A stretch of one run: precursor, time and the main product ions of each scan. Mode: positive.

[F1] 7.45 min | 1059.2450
- Large (> 20 %): 120.0790	129.1025	136.0737	200.1010	216.1371	271.1371	311.1340	342.1820	358.1730	616.1686	652.0030	652.3342	652.6692	709.0312

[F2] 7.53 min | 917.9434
- Large (> 20 %): 120.0805	129.1019	136.0757	157.1333	159.0917	183.1474	201.1209	211.1436	221.1279	244.0924	284.1956	315.1290	326.1711	795.4079

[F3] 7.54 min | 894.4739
- Large (> 20 %): 110.0715	120.0802	121.0853	129.1014	136.0771	159.0921	171.1122	185.1266	187.0715	201.1214	215.1368	226.1167	235.1090	540.2839

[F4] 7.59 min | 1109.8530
- Large (> 20 %): 120.0804	129.1015	136.0758	183.1485	200.1017	240.0969	240.1331	258.1092	271.1399	329.1424	651.9993	652.3233	676.3500	913.4708

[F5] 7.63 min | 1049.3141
- Large (> 20 %): 120.0810	129.1020	136.0753	159.0904	169.0960	173.1279	183.1486	199.1079	200.1025	201.1189	213.0922	235.1047	289.0850	616.1639

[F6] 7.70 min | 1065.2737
- Large (> 20 %): 110.0707	120.0814	129.1013	136.0732	159.0884	171.1135	201.1213	218.0807	228.1325	258.1447	284.1929	395.1882	396.1920	742.4061

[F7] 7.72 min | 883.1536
- Medium (5–20 %): 186.1234	198.0861	233.0582	356.1481	824.0037
- Large (> 20 %): 120.0801	129.1014	136.0751	201.1239	215.1382	216.0973	259.1056	716.4418	823.5073

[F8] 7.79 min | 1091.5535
- Large (> 20 %): 129.1012	200.1019	200.1364	240.1331	244.0921	257.1220	314.1804	328.1611	651.9958	652.3351	676.0114	676.3480	731.6941	977.9991

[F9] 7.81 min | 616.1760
- Small (≤ 5 %): 171.1298	226.1525	339.2035	366.8021	475.9930	510.2185	539.9976	555.1722	559.1738
- Medium (5–20 %): 498.1431	558.1669	614.1785
- Large (> 20 %): 557.1587	616.1740

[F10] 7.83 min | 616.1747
- Small (≤ 5 %): 291.9552	409.4877	440.1362	477.9883	543.1399	544.1459	555.1682	556.9405	559.1694
- Medium (5–20 %): 498.1501	558.1627	614.1818
- Large (> 20 %): 557.1608	616.1739

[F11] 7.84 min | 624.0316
- Small (≤ 5 %): 475.9925	477.9883	558.0157
- Medium (5–20 %): 540.0051
- Large (> 20 %): 622.0291

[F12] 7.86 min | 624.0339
- Small (≤ 5 %): 558.0148
- Medium (5–20 %): 477.9877	540.0049
- Large (> 20 %): 622.0292

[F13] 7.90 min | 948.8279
- Large (> 20 %): 103.0543	120.0815	129.1024	130.0610	136.0746	159.0879	169.0961	185.0930	186.1216	215.1402	216.0978	228.1337	251.1472	259.1067

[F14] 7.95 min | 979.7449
- Large (> 20 %): 120.0796	127.0871	129.1000	136.0727	159.0912	173.1313	200.0982	201.1239	226.1195	240.1321	244.0874	387.1880	484.2411	808.4290

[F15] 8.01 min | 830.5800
- Large (> 20 %): 102.0544	120.0800	129.1020	136.0746	159.0879	173.1274	187.1440	201.1223	215.1377	216.0987	259.1033	273.1531	356.1442	716.4443

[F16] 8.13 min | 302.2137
- Medium (5–20 %): 95.0895	165.9815	257.2083	265.2674
- Large (> 20 %): 116.0510	198.2207	252.2670	253.2717	256.2089	264.2686	282.2780	283.2818	285.1898	302.2154

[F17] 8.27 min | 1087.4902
- Large (> 20 %): 120.0806	129.1016	186.1227	226.1192	233.0550	259.1046	356.1439	584.7827	716.9562	823.9967	824.5170	840.3886	889.0303	1038.5890

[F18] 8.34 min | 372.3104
- Medium (5–20 %): 112.0871	162.0258	184.0709	190.9874	211.2032	223.1003	240.0951	248.9880	251.9324	266.0286	290.0802
- Large (> 20 %): 144.0998	313.2365	372.3101

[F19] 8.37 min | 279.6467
- Large (> 20 %): 67.9542	97.9648	124.9992	135.9189	136.9331	149.0251	154.9436	156.8903	158.0352	162.9471	166.0574	184.0717	240.0974	246.9378

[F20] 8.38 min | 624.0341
- Small (≤ 5 %): 477.9874	558.0158
- Medium (5–20 %): 540.0056
- Large (> 20 %): 622.0293

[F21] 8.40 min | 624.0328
- Small (≤ 5 %): 477.9897	558.0153
- Medium (5–20 %): 540.0052
- Large (> 20 %): 622.0292

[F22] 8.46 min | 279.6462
- Medium (5–20 %): 166.0630	185.0770	198.9659	216.9772
- Large (> 20 %): 104.1070	112.9909	118.9206	124.9985	136.9307	154.9404	162.9455	180.9563	184.0727	192.9563

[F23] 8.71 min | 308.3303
- Large (> 20 %): 102.0926	104.1056	112.9911	136.9303	184.0711	191.1411	192.9606	210.9640	216.9829	229.1093	240.1027	258.0211	259.0076	295.1944

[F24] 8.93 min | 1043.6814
- Small (≤ 5 %): 480.2989	610.2717
- Medium (5–20 %): 120.0795	129.0990	159.0882	339.2823	504.3383	524.3553	544.3286	1043.6843
- Large (> 20 %): 104.1056	184.0703	522.3446	523.3492

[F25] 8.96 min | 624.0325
- Small (≤ 5 %): 393.9693	475.9921	558.0143
- Medium (5–20 %): 477.9892	540.0052
- Large (> 20 %): 622.0292

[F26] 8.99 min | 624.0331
- Small (≤ 5 %): 393.9690	477.9881	558.0163
- Medium (5–20 %): 540.0051
- Large (> 20 %): 622.0292

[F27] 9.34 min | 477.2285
- Medium (5–20 %): 95.0870	131.1140	136.9325	138.0078	151.0107	197.0758	214.9546	230.1560	302.7968	333.1833	375.9571	475.3600
- Large (> 20 %): 310.3066	341.3046

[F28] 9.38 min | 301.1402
- Medium (5–20 %): 118.9204	155.0185	171.0132	228.9796
- Large (> 20 %): 121.0151	136.9311	137.0077	153.0059	154.9400	172.9522	184.0716	192.9574	203.0878	210.9675

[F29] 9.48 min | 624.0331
- Small (≤ 5 %): 393.9691	475.9928	477.9881	558.0153
- Medium (5–20 %): 540.0052
- Large (> 20 %): 622.0287

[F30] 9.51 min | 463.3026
- Small (≤ 5 %): 308.7928	312.1042	448.3203
- Medium (5–20 %): 127.0378	155.0111	184.0717	186.0826	292.2971	312.3225	313.3330	337.1583	405.1949
- Large (> 20 %): 294.3148	463.3003

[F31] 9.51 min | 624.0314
- Small (≤ 5 %): 393.9698	558.0153
- Medium (5–20 %): 477.9883	540.0052
- Large (> 20 %): 622.0286

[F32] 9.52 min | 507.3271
- Medium (5–20 %): 123.1159	127.0400	155.0074	155.0656	336.3221	337.2730	339.2893	341.3011	368.3221	369.3137	415.2151	461.2602
- Large (> 20 %): 367.3184	507.3274

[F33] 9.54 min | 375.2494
- Medium (5–20 %): 116.0505	136.9287	158.9635	189.1238	193.9517	203.8809	249.1076	255.2337	270.2303	278.9755	290.8557	291.8872	293.8602
- Large (> 20 %): 375.2479

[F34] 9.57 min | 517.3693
- Small (≤ 5 %): 103.0381	163.1155	184.0747	208.9902	216.0869	291.2322	294.3091	295.0609	303.2467	307.9935	312.2150	477.1732	479.9824
- Large (> 20 %): 517.3690

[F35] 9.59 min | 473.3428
- Small (≤ 5 %): 115.9636	149.0959	155.9952	158.9560	168.0365	177.0993	209.0218	284.8763	337.2733	398.4492	419.2675	439.1442	471.2423
- Large (> 20 %): 473.3440

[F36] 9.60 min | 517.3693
- Small (≤ 5 %): 133.1007	173.0124	183.0528	221.1360	240.0334	247.2060	277.2220	286.8659	477.2195	515.2894
- Medium (5–20 %): 103.0367	184.0738	463.3017
- Large (> 20 %): 517.3681

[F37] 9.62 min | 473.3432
- Small (≤ 5 %): 95.0832	117.9706	195.0079	301.1638	314.3435	355.2751
- Medium (5–20 %): 109.0708	143.0108	213.9309	238.9259	337.2695	351.1379	471.2522
- Large (> 20 %): 473.3444

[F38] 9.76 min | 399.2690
- Medium (5–20 %): 126.9634	131.9720	132.9962	159.9738	207.9570	216.9820	274.9333	287.9495	311.9478	336.1872	347.9908
- Large (> 20 %): 115.9642	117.9597	399.2703

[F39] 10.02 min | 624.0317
- Small (≤ 5 %): 475.9926	477.9882	558.0156	624.0328
- Medium (5–20 %): 540.0050
- Large (> 20 %): 622.0286

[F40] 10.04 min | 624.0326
- Small (≤ 5 %): 558.0150
- Medium (5–20 %): 477.9873	540.0047
- Large (> 20 %): 622.0287

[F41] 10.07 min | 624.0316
- Small (≤ 5 %): 393.9699	558.0146
- Medium (5–20 %): 477.9882	540.0052
- Large (> 20 %): 622.0291

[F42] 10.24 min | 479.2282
- Medium (5–20 %): 162.9895	166.0121	173.0123	175.0244	181.0037	230.9104	235.0732	308.2899	319.2114	341.3027	364.1227	380.0223	417.8113
- Large (> 20 %): 479.2282

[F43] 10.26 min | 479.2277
- Medium (5–20 %): 133.9284	136.9626	140.8902	173.9836	175.0274	207.0577	269.0552	297.2192	311.1129	334.9597	339.2846	341.2965	380.0224
- Large (> 20 %): 479.2260

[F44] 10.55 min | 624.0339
- Small (≤ 5 %): 393.9706	475.9935	558.0152
- Medium (5–20 %): 477.9878	540.0048
- Large (> 20 %): 622.0289

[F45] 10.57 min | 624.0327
- Small (≤ 5 %): 393.9692	475.9907	558.0150
- Medium (5–20 %): 477.9883	540.0043
- Large (> 20 %): 622.0284

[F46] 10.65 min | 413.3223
- Medium (5–20 %): 132.0032	149.0580	169.0223	177.9892	178.0158	179.0064	183.8902	212.8818	244.8461	316.7976	355.1927	389.3245	411.2796
- Large (> 20 %): 413.3212

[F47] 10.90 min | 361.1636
- Large (> 20 %): 130.9989	140.9831	148.9880	151.0047	154.9993	157.0126	166.9972	169.0133	170.9939	174.9893	176.9921	185.0082	191.0028	211.0226

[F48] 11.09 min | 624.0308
- Small (≤ 5 %): 475.9928	477.9885	558.0153
- Medium (5–20 %): 540.0055
- Large (> 20 %): 622.0287

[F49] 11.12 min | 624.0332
- Small (≤ 5 %): 477.9875	558.0153
- Medium (5–20 %): 540.0051
- Large (> 20 %): 622.0287

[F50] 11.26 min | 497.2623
- Medium (5–20 %): 124.9355	168.0365	184.0739	198.9666	260.9359	295.9579	299.9947	300.9705	341.0077	343.0131	463.2170
- Large (> 20 %): 156.9626	465.2352	497.2617

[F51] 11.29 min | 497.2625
- Medium (5–20 %): 148.9852	258.9276	268.9479	282.9560	309.1247	321.0079	329.2401	414.0964	441.2096	466.2357	495.3025
- Large (> 20 %): 156.9637	465.2329	497.2598

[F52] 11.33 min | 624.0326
- Small (≤ 5 %): 393.9696	475.9926	477.9877	558.0139
- Medium (5–20 %): 540.0057
- Large (> 20 %): 622.0284

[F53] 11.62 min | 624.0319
- Small (≤ 5 %): 393.9693	455.9856	475.9929	558.0159
- Medium (5–20 %): 477.9883	540.0057
- Large (> 20 %): 622.0287

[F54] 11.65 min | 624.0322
- Small (≤ 5 %): 393.9691	475.9918	558.0150
- Medium (5–20 %): 477.9885	540.0046
- Large (> 20 %): 622.0284

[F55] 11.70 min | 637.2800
- Medium (5–20 %): 119.0883	147.1120	260.9865	394.0673	469.1114	526.1628
- Large (> 20 %): 239.0367	337.0093	393.0694	525.1594	581.2203	582.2278	583.2253	637.2811

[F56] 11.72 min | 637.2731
- Medium (5–20 %): 147.1094	163.0083	239.0332	394.0674	395.0706	469.0937	526.1542	583.2157
- Large (> 20 %): 337.0071	393.0669	525.1522	581.2125	582.2165	637.2755

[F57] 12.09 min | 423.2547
- Large (> 20 %): 131.0014	145.0183	158.9966	170.9967	173.0117	174.9920	184.9874	185.0130	189.0062	191.0042	199.0042	199.0292	341.2034	359.2141

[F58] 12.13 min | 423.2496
- Large (> 20 %): 156.9783	170.9951	173.0099	174.9902	176.9869	181.0504	184.9856	185.0098	189.0061	195.0697	199.0006	199.0236	341.1989	377.2167

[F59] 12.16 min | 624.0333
- Small (≤ 5 %): 393.9703	455.9859	558.0161
- Medium (5–20 %): 477.9887	540.0059
- Large (> 20 %): 622.0289

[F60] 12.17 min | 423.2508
- Large (> 20 %): 158.9928	160.9913	167.0345	170.9945	173.0095	174.9901	177.0045	181.0515	184.9843	189.0044	191.0001	199.0255	341.1942	377.2162

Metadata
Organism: Homo sapiens
MS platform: maXis
Material: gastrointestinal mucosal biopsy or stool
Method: aqueous extract, maXis
Project: Human dataset
Keywords: Human, Gastrointestinal tract
MassIVE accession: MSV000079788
